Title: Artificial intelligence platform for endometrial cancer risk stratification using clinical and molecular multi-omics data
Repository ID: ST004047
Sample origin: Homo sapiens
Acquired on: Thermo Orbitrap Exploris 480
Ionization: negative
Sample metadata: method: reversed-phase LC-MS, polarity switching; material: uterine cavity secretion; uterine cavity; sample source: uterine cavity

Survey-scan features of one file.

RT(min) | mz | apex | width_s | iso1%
5.21 | 805.055 | 6.0e5 | 3 | -
5.21 | 325.250 | 5.7e5 | 4 | -
5.22 | 252.012 | 4.7e6 | 5 | 8
5.22 | 167.035 | 4.5e6 | 4 | 12
5.22 | 103.040 | 1.4e6 | 7 | -
5.22 | 123.045 | 1.1e6 | 4 | -
5.22 | 83.014 | 1.1e6 | 5 | -
5.22 | 249.038 | 8.8e5 | 4 | -
5.22 | 375.120 | 8.1e5 | 5 | -
5.22 | 618.266 | 6.6e5 | 3 | 38
5.22 | 371.291 | 6.4e5 | 3 | -
5.22 | 269.010 | 5.9e5 | 6 | -
5.22 | 385.271 | 5.2e5 | 4 | -
5.22 | 982.978 | 5.2e5 | 3 | 126
5.24 | 321.136 | 1.4e6 | 3 | 27
5.24 | 357.059 | 8.4e5 | 3 | -
5.24 | 116.025 | 7.2e5 | 9 | -
5.25 | 122.033 | 1.6e6 | 3 | -
5.25 | 692.304 | 8.6e5 | 3 | 40
5.25 | 690.802 | 5.6e5 | 3 | 97
5.25 | 604.836 | 5.5e5 | 3 | 80
5.26 | 101.061 | 2.8e6 | 5 | -
5.26 | 460.686 | 2.0e6 | 4 | 41
5.26 | 225.040 | 5.9e5 | 3 | -
5.26 | 310.018 | 5.3e5 | 3 | -
5.27 | 100.934 | 5.5e6 | 7 | -
5.27 | 341.244 | 2.2e6 | 4 | 18
5.27 | 281.223 | 6.0e5 | 3 | -
5.27 | 317.200 | 5.3e5 | 3 | -
5.28 | 165.041 | 3.1e6 | 4 | -
5.28 | 182.989 | 8.0e5 | 3 | -
5.28 | 149.010 | 6.0e5 | 4 | -
5.29 | 297.134 | 1.4e6 | 4 | -
5.29 | 571.264 | 1.2e6 | 4 | 64
5.29 | 112.986 | 1.1e6 | 5 | -
5.29 | 504.283 | 7.8e5 | 4 | -
5.30 | 103.040 | 1.1e6 | 5 | -
5.30 | 464.216 | 5.7e5 | 3 | -
5.30 | 354.276 | 5.3e5 | 4 | -
5.31 | 543.281 | 1.0e6 | 3 | 25
5.31 | 661.252 | 7.1e5 | 5 | 54
5.31 | 273.125 | 7.0e5 | 4 | -
5.31 | 996.460 | 6.0e5 | 3 | 148
5.31 | 464.179 | 5.5e5 | 6 | 88
5.32 | 707.762 | 2.8e6 | 5 | 72
5.32 | 231.077 | 1.2e6 | 5 | 12
5.32 | 718.753 | 9.9e5 | 5 | 90
5.32 | 77.420 | 6.9e5 | 5 | -
5.32 | 552.283 | 6.3e5 | 3 | 29
5.32 | 302.066 | 5.4e5 | 23 | -
5.32 | 77.476 | 5.2e5 | 5 | -
5.32 | 186.114 | 5.2e5 | 4 | -
5.33 | 174.056 | 2.9e6 | 3 | -
5.33 | 96.960 | 2.2e6 | 7 | -
5.33 | 256.059 | 1.1e6 | 4 | 14
5.33 | 917.426 | 7.9e5 | 3 | 90
5.33 | 920.885 | 5.4e5 | 7 | 57
5.35 | 130.066 | 1.1e6 | 4 | -
5.36 | 124.007 | 1.1e6 | 5 | -
5.36 | 719.852 | 9.1e5 | 4 | 88
5.36 | 294.991 | 5.4e5 | 9 | -
5.36 | 361.022 | 5.4e5 | 9 | -
5.37 | 265.048 | 5.6e6 | 6 | 14
5.37 | 231.124 | 4.5e6 | 3 | 12
5.37 | 279.019 | 2.2e6 | 9 | 12
5.37 | 287.198 | 1.5e6 | 3 | -
5.37 | 178.988 | 1.2e6 | 11 | -
5.37 | 227.176 | 1.0e6 | 3 | -
5.37 | 321.086 | 8.3e5 | 7 | -
5.37 | 263.041 | 6.8e5 | 10 | -
5.37 | 367.039 | 5.5e5 | 11 | -
5.37 | 206.093 | 5.5e5 | 5 | -
5.37 | 1056.505 | 5.5e5 | 4 | 133
5.38 | 206.007 | 3.0e6 | 13 | -
5.38 | 83.025 | 1.5e6 | 26 | -
5.38 | 539.250 | 7.6e5 | 3 | -
5.38 | 521.731 | 7.2e5 | 4 | 55
5.38 | 875.944 | 6.7e5 | 3 | 83
5.39 | 432.181 | 4.1e6 | 3 | 22
5.39 | 425.168 | 1.8e6 | 4 | 36
5.39 | 103.040 | 1.3e6 | 11 | -
5.39 | 256.073 | 1.1e6 | 4 | 14
5.39 | 157.087 | 8.0e5 | 5 | -
5.39 | 207.012 | 7.7e5 | 5 | -
5.39 | 454.163 | 7.3e5 | 4 | -
5.39 | 285.035 | 5.7e5 | 11 | -
5.39 | 189.017 | 5.7e5 | 11 | -
5.40 | 331.130 | 3.0e6 | 5 | 19
5.40 | 159.056 | 8.7e5 | 4 | -
5.40 | 1161.960 | 6.5e5 | 5 | -
5.40 | 570.794 | 5.2e5 | 3 | 96
5.41 | 420.123 | 1.2e6 | 4 | -
5.41 | 397.178 | 6.9e5 | 3 | -
5.41 | 768.904 | 5.3e5 | 3 | 86
5.42 | 151.040 | 4.1e6 | 4 | 9
5.42 | 375.120 | 1.3e6 | 4 | 22
5.42 | 243.124 | 1.0e6 | 8 | -
5.42 | 321.136 | 5.7e5 | 4 | 22
5.43 | 428.259 | 1.4e6 | 4 | 29
5.43 | 514.183 | 8.0e5 | 4 | 26
5.45 | 343.141 | 2.7e6 | 4 | 15
5.45 | 125.097 | 1.6e6 | 4 | -
5.45 | 662.349 | 1.4e6 | 4 | 78
5.45 | 269.151 | 1.3e6 | 5 | 13
5.45 | 439.161 | 6.8e5 | 4 | -
5.45 | 245.139 | 6.4e5 | 5 | -
5.45 | 300.135 | 5.2e5 | 4 | -
5.46 | 213.113 | 1.4e6 | 5 | 13
5.46 | 212.129 | 1.2e6 | 3 | -
5.46 | 628.728 | 1.1e6 | 5 | 63
5.46 | 291.082 | 5.7e5 | 5 | -
5.47 | 209.100 | 7.9e5 | 4 | -
5.47 | 1090.044 | 5.8e5 | 3 | 114
5.47 | 296.132 | 5.5e5 | 3 | -
5.48 | 1079.052 | 1.4e6 | 3 | 138
5.48 | 158.061 | 7.0e5 | 3 | -
5.48 | 149.061 | 5.1e5 | 5 | -
5.49 | 134.061 | 5.2e6 | 3 | 8
5.49 | 178.051 | 3.6e6 | 4 | 14
5.49 | 223.028 | 9.0e5 | 4 | -
5.49 | 1006.046 | 8.8e5 | 4 | 94
5.49 | 263.028 | 6.6e5 | 3 | -
5.50 | 122.033 | 3.0e6 | 9 | -
5.50 | 183.005 | 1.7e6 | 5 | -
5.50 | 268.083 | 1.2e6 | 4 | 15
5.50 | 183.103 | 6.1e5 | 5 | -
5.50 | 315.098 | 5.2e5 | 13 | -
5.51 | 206.086 | 1.5e6 | 4 | 9
5.52 | 138.020 | 4.0e6 | 4 | 8
5.52 | 240.078 | 5.7e5 | 4 | -
5.53 | 143.108 | 2.6e6 | 4 | 7
5.53 | 173.118 | 1.3e6 | 4 | -
5.53 | 514.183 | 6.5e5 | 4 | 28
5.53 | 416.129 | 5.4e5 | 3 | -
5.54 | 145.087 | 1.8e6 | 5 | -
5.54 | 201.067 | 8.8e5 | 4 | -
5.54 | 314.055 | 6.0e5 | 7 | 39
5.56 | 375.120 | 1.3e6 | 4 | 21
5.56 | 194.036 | 9.0e5 | 4 | -
5.57 | 228.070 | 1.5e6 | 5 | 13
5.57 | 269.130 | 9.3e5 | 5 | 16
5.57 | 194.046 | 9.3e5 | 4 | -
5.57 | 231.114 | 8.5e5 | 4 | 18
5.57 | 287.140 | 5.6e5 | 3 | -
5.58 | 96.960 | 2.2e6 | 14 | -
5.58 | 103.040 | 1.1e6 | 15 | -
5.58 | 353.112 | 7.5e5 | 4 | -
5.58 | 284.114 | 6.5e5 | 3 | -
5.59 | 204.012 | 5.1e5 | 4 | -
5.60 | 283.969 | 2.0e6 | 4 | 12
5.60 | 389.135 | 1.3e6 | 4 | 19
5.61 | 385.169 | 3.6e6 | 5 | 23
5.61 | 96.960 | 1.8e6 | 3 | -
5.61 | 389.091 | 7.8e5 | 4 | 19
5.61 | 159.056 | 7.4e5 | 3 | -
5.62 | 504.179 | 3.4e6 | 4 | 25
5.62 | 525.270 | 2.2e6 | 4 | 33
5.62 | 327.229 | 1.2e6 | 4 | 18
5.62 | 345.145 | 8.3e5 | 4 | 17
5.62 | 526.161 | 8.1e5 | 4 | 26
5.62 | 283.119 | 7.5e5 | 4 | -
5.62 | 150.002 | 7.1e5 | 3 | -
5.62 | 236.127 | 6.4e5 | 3 | -
5.62 | 789.360 | 5.7e5 | 3 | -
5.63 | 329.176 | 4.5e6 | 3 | 23
5.63 | 624.745 | 2.5e6 | 4 | 62
5.63 | 96.970 | 1.5e6 | 16 | -
5.63 | 422.182 | 1.2e6 | 3 | 27
5.63 | 127.001 | 6.7e5 | 37 | -
5.63 | 301.181 | 6.5e5 | 3 | -
5.63 | 416.128 | 6.4e5 | 3 | 30
5.63 | 263.028 | 6.1e5 | 3 | -
5.63 | 1106.038 | 5.6e5 | 4 | 140
5.63 | 187.088 | 5.5e5 | 7 | -
5.63 | 253.106 | 5.3e5 | 5 | -
5.64 | 162.056 | 4.6e6 | 4 | 12
5.64 | 178.051 | 4.4e6 | 4 | 9
5.64 | 134.061 | 4.0e6 | 4 | 9
5.64 | 199.098 | 1.2e6 | 4 | -
5.64 | 635.735 | 5.3e5 | 3 | 70
5.66 | 369.155 | 1.9e6 | 3 | 16
5.66 | 194.036 | 1.0e6 | 4 | -
5.66 | 411.130 | 7.2e5 | 4 | 41
5.66 | 540.202 | 5.5e5 | 5 | 24
5.68 | 313.119 | 5.6e6 | 5 | 20
5.68 | 146.966 | 4.1e6 | 35 | -
5.68 | 329.114 | 5.7e5 | 7 | -
5.68 | 335.101 | 5.2e5 | 5 | -
5.69 | 119.050 | 6.0e5 | 5 | -
5.70 | 242.989 | 9.7e5 | 8 | -
5.71 | 331.191 | 2.6e6 | 3 | 22
5.71 | 319.170 | 2.2e6 | 4 | 15
5.71 | 346.181 | 1.9e6 | 4 | 16
5.71 | 421.223 | 1.0e6 | 3 | 22
5.71 | 424.198 | 5.9e5 | 4 | -
5.72 | 355.260 | 5.6e6 | 4 | 24
5.72 | 331.130 | 3.7e6 | 4 | 19
5.72 | 295.239 | 1.4e6 | 4 | 17
5.72 | 185.118 | 1.2e6 | 4 | -
5.72 | 503.254 | 1.1e6 | 4 | 27
5.72 | 331.215 | 1.1e6 | 3 | 20
5.72 | 169.087 | 5.4e5 | 4 | -
5.73 | 115.921 | 4.4e6 | 90 | -
5.73 | 481.244 | 1.9e6 | 4 | 25
5.73 | 358.235 | 8.9e5 | 4 | -
5.74 | 209.108 | 8.3e5 | 3 | -
5.74 | 927.997 | 7.3e5 | 3 | 98
5.76 | 411.193 | 3.2e6 | 5 | 20
5.76 | 351.172 | 3.0e6 | 5 | 17
5.76 | 414.168 | 1.3e6 | 5 | 19
5.76 | 223.028 | 7.1e5 | 4 | -
5.76 | 273.195 | 6.1e5 | 5 | -
5.76 | 433.175 | 5.9e5 | 5 | -
5.76 | 151.076 | 5.5e5 | 3 | -
5.77 | 387.149 | 6.3e5 | 5 | -
5.78 | 188.072 | 3.7e6 | 4 | 14
5.78 | 255.171 | 7.4e5 | 3 | -
5.79 | 341.244 | 3.5e6 | 3 | 20
5.79 | 245.139 | 9.2e5 | 3 | -
5.80 | 141.021 | 3.2e6 | 5 | 8
5.80 | 323.234 | 1.0e6 | 4 | 17
5.81 | 179.071 | 5.2e6 | 4 | 11
5.84 | 325.250 | 1.9e6 | 4 | 24
5.84 | 227.129 | 1.1e6 | 4 | 14
5.84 | 415.256 | 8.9e5 | 3 | 19
5.84 | 217.098 | 7.0e5 | 5 | -
5.84 | 902.258 | 6.3e5 | 20 | -
5.86 | 435.202 | 4.1e6 | 4 | 26
5.86 | 96.960 | 2.0e6 | 10 | -
5.86 | 199.051 | 1.6e6 | 4 | -
5.86 | 103.040 | 1.1e6 | 8 | -
5.86 | 962.439 | 8.8e5 | 4 | 76
5.88 | 159.103 | 4.1e6 | 4 | 8
5.88 | 241.106 | 1.1e6 | 4 | -
5.88 | 269.103 | 7.0e5 | 5 | -
5.88 | 225.113 | 6.9e5 | 4 | -
5.88 | 244.080 | 6.7e5 | 4 | -
5.89 | 183.031 | 8.7e5 | 4 | -
5.89 | 663.318 | 5.6e5 | 4 | 42
5.89 | 229.098 | 5.5e5 | 5 | -
5.90 | 149.061 | 2.3e6 | 3 | -
5.90 | 223.095 | 1.2e6 | 4 | 10
5.90 | 901.255 | 1.1e6 | 26 | -
5.90 | 335.101 | 6.4e5 | 6 | 23
5.92 | 246.951 | 2.8e6 | 5 | -
5.92 | 157.087 | 7.2e5 | 5 | -
5.92 | 269.130 | 7.2e5 | 13 | 20
5.93 | 213.113 | 1.4e6 | 4 | 14
5.93 | 283.203 | 9.8e5 | 4 | -
5.93 | 323.234 | 7.4e5 | 4 | -
5.93 | 239.213 | 5.7e5 | 3 | -
5.94 | 169.041 | 2.2e6 | 3 | 13
5.94 | 527.213 | 1.0e6 | 4 | 25
5.95 | 269.139 | 6.7e5 | 7 | 19
5.95 | 165.056 | 5.6e5 | 8 | -
5.97 | 653.284 | 7.0e5 | 4 | 62
5.97 | 194.036 | 6.1e5 | 4 | -
5.98 | 209.108 | 1.5e6 | 4 | 16
5.98 | 541.266 | 1.0e6 | 5 | 32
5.98 | 174.002 | 6.1e5 | 50 | -
5.99 | 169.123 | 2.0e6 | 4 | 12
5.99 | 135.045 | 1.7e6 | 5 | 9
5.99 | 187.134 | 1.6e6 | 4 | -
5.99 | 806.034 | 6.2e5 | 4 | 124
5.99 | 272.073 | 6.0e5 | 5 | -
6.00 | 146.966 | 5.3e6 | 8 | -
6.00 | 459.141 | 9.4e5 | 4 | 22
6.00 | 359.150 | 5.2e5 | 3 | -
6.01 | 250.142 | 4.0e6 | 3 | 11
6.01 | 341.245 | 1.6e6 | 4 | 16
6.01 | 310.164 | 1.6e6 | 3 | 17
6.01 | 211.134 | 1.3e6 | 4 | 14
6.01 | 450.207 | 7.7e5 | 4 | -
6.01 | 254.106 | 5.4e5 | 3 | -
6.01 | 376.115 | 5.1e5 | 3 | -
6.02 | 615.307 | 9.5e5 | 6 | 39
6.02 | 372.196 | 8.1e5 | 5 | 28
6.02 | 202.087 | 6.4e5 | 5 | -
6.03 | 361.182 | 1.7e6 | 4 | 21
6.03 | 286.083 | 7.7e5 | 3 | -
6.03 | 451.213 | 7.3e5 | 3 | 23
6.03 | 454.188 | 7.0e5 | 3 | -
6.03 | 272.187 | 6.8e5 | 4 | -
6.03 | 341.114 | 5.7e5 | 5 | -
6.04 | 388.270 | 1.0e6 | 4 | 25
6.04 | 217.098 | 8.6e5 | 4 | -
6.04 | 212.166 | 6.3e5 | 3 | -
6.05 | 435.199 | 1.7e6 | 8 | 46
6.05 | 328.156 | 5.1e5 | 3 | -
6.06 | 171.103 | 3.6e6 | 6 | -
6.06 | 385.169 | 9.0e5 | 3 | -
6.08 | 173.118 | 1.4e6 | 3 | -
6.08 | 157.087 | 8.5e5 | 3 | -
6.09 | 197.079 | 2.9e6 | 4 | -
6.09 | 103.040 | 1.7e6 | 20 | -
6.10 | 431.291 | 3.4e6 | 4 | -
6.10 | 387.185 | 3.2e6 | 4 | -
6.10 | 209.166 | 1.8e6 | 3 | -
6.10 | 399.286 | 1.7e6 | 4 | -
6.10 | 117.929 | 1.6e6 | 11 | -
6.10 | 597.236 | 1.6e6 | 3 | -
6.10 | 125.097 | 1.6e6 | 5 | -
6.10 | 126.905 | 1.2e6 | 7 | -
6.10 | 185.118 | 1.1e6 | 7 | -
6.11 | 201.113 | 5.2e6 | 4 | -
6.11 | 89.024 | 4.5e6 | 48 | -
6.11 | 92.320 | 2.5e6 | 3 | -
6.11 | 253.108 | 2.4e6 | 5 | -
6.11 | 511.375 | 1.9e6 | 3 | -
6.11 | 132.923 | 1.6e6 | 15 | -
6.11 | 413.301 | 7.5e5 | 5 | -
6.12 | 83.025 | 4.8e6 | 13 | -
6.12 | 305.023 | 1.8e6 | 67 | -
6.12 | 234.976 | 1.6e6 | 49 | -
6.12 | 96.970 | 1.4e6 | 26 | -
6.12 | 223.020 | 1.0e6 | 67 | -
6.12 | 469.029 | 9.1e5 | 9 | -
6.12 | 283.117 | 8.8e5 | 6 | -
6.12 | 253.099 | 7.8e5 | 6 | -
6.13 | 96.960 | 3.5e6 | 13 | -
6.13 | 387.026 | 1.5e6 | 88 | -
6.13 | 225.113 | 1.1e6 | 8 | -
6.13 | 213.113 | 1.0e6 | 3 | -
6.13 | 285.989 | 7.7e5 | 11 | -
6.14 | 541.265 | 2.2e6 | 4 | -
6.14 | 101.934 | 2.1e6 | 30 | -
6.14 | 78.959 | 1.5e6 | 15 | -
6.14 | 245.049 | 1.3e6 | 3 | -
6.14 | 182.072 | 1.1e6 | 3 | -
6.14 | 127.001 | 9.9e5 | 30 | -
6.15 | 201.026 | 3.2e6 | 35 | -
6.15 | 413.200 | 9.2e5 | 3 | -
6.15 | 224.093 | 6.8e5 | 3 | -
6.15 | 149.061 | 6.4e5 | 3 | -
6.16 | 554.217 | 4.6e6 | 3 | 26
6.16 | 199.134 | 2.0e6 | 4 | -
6.16 | 197.020 | 1.7e6 | 3 | -
6.16 | 152.035 | 1.1e6 | 4 | -
6.16 | 259.155 | 1.0e6 | 4 | -
6.16 | 576.199 | 1.0e6 | 3 | -
6.16 | 269.129 | 7.2e5 | 7 | -
6.16 | 197.118 | 6.7e5 | 4 | -
6.17 | 442.207 | 1.6e6 | 4 | -
6.17 | 126.996 | 9.1e5 | 4 | -
6.17 | 539.250 | 8.3e5 | 4 | -
6.17 | 492.178 | 5.2e5 | 5 | -
6.19 | 315.146 | 7.0e5 | 4 | -
6.20 | 121.029 | 4.1e6 | 11 | -
6.20 | 459.141 | 9.5e5 | 6 | 21
6.20 | 73.030 | 7.7e5 | 111 | -
6.20 | 314.234 | 7.5e5 | 4 | -
6.21 | 443.171 | 1.9e6 | 3 | 25
6.21 | 385.223 | 1.7e6 | 4 | 18
6.21 | 159.103 | 8.8e5 | 4 | -
6.21 | 268.068 | 5.8e5 | 4 | -
6.22 | 213.023 | 3.0e6 | 4 | 11
6.22 | 335.101 | 1.3e6 | 5 | -
6.22 | 419.258 | 9.3e5 | 5 | 32
6.22 | 271.155 | 8.2e5 | 5 | -
6.22 | 210.067 | 7.9e5 | 5 | -
6.22 | 225.077 | 5.8e5 | 3 | -
6.22 | 236.992 | 5.5e5 | 14 | -
6.23 | 411.184 | 9.1e5 | 4 | 19
6.23 | 335.649 | 5.6e5 | 5 | 43
6.24 | 266.018 | 4.3e6 | 9 | 22
6.24 | 182.072 | 9.8e5 | 5 | -
6.24 | 220.101 | 5.4e5 | 5 | -
6.25 | 260.048 | 7.0e5 | 4 | -
6.26 | 224.093 | 1.1e6 | 4 | -
6.29 | 323.234 | 1.3e6 | 4 | 20
6.29 | 237.111 | 8.9e5 | 3 | -
6.29 | 329.114 | 6.0e5 | 12 | -
6.30 | 253.135 | 1.4e6 | 4 | 21
6.30 | 165.092 | 7.2e5 | 3 | -
6.31 | 484.733 | 1.8e6 | 7 | 52
6.31 | 285.113 | 1.6e6 | 4 | 17
6.31 | 163.076 | 1.2e6 | 5 | 11
6.31 | 259.010 | 1.0e6 | 7 | 20
6.31 | 262.620 | 5.8e5 | 9 | -
6.31 | 287.084 | 5.1e5 | 4 | -
6.32 | 171.139 | 4.0e6 | 4 | 10
6.32 | 443.171 | 2.2e6 | 6 | 30
6.32 | 199.134 | 9.5e5 | 5 | -
6.32 | 157.087 | 5.3e5 | 5 | -
6.33 | 96.960 | 1.8e6 | 7 | -
6.33 | 260.177 | 1.5e6 | 4 | -
6.33 | 183.103 | 1.2e6 | 4 | -
6.33 | 132.923 | 1.1e6 | 7 | -
6.33 | 415.197 | 5.7e5 | 4 | -
6.34 | 221.082 | 1.3e6 | 7 | -
6.34 | 342.228 | 1.0e6 | 3 | -
6.35 | 369.228 | 1.9e6 | 5 | 28
6.35 | 775.679 | 1.4e6 | 4 | 21
6.35 | 78.959 | 1.1e6 | 21 | -
6.35 | 234.038 | 9.9e5 | 3 | -
6.35 | 327.154 | 9.4e5 | 4 | -
6.35 | 414.226 | 8.2e5 | 3 | -
6.35 | 300.135 | 7.6e5 | 3 | -
6.35 | 169.087 | 6.7e5 | 3 | -
6.35 | 321.110 | 6.6e5 | 3 | -
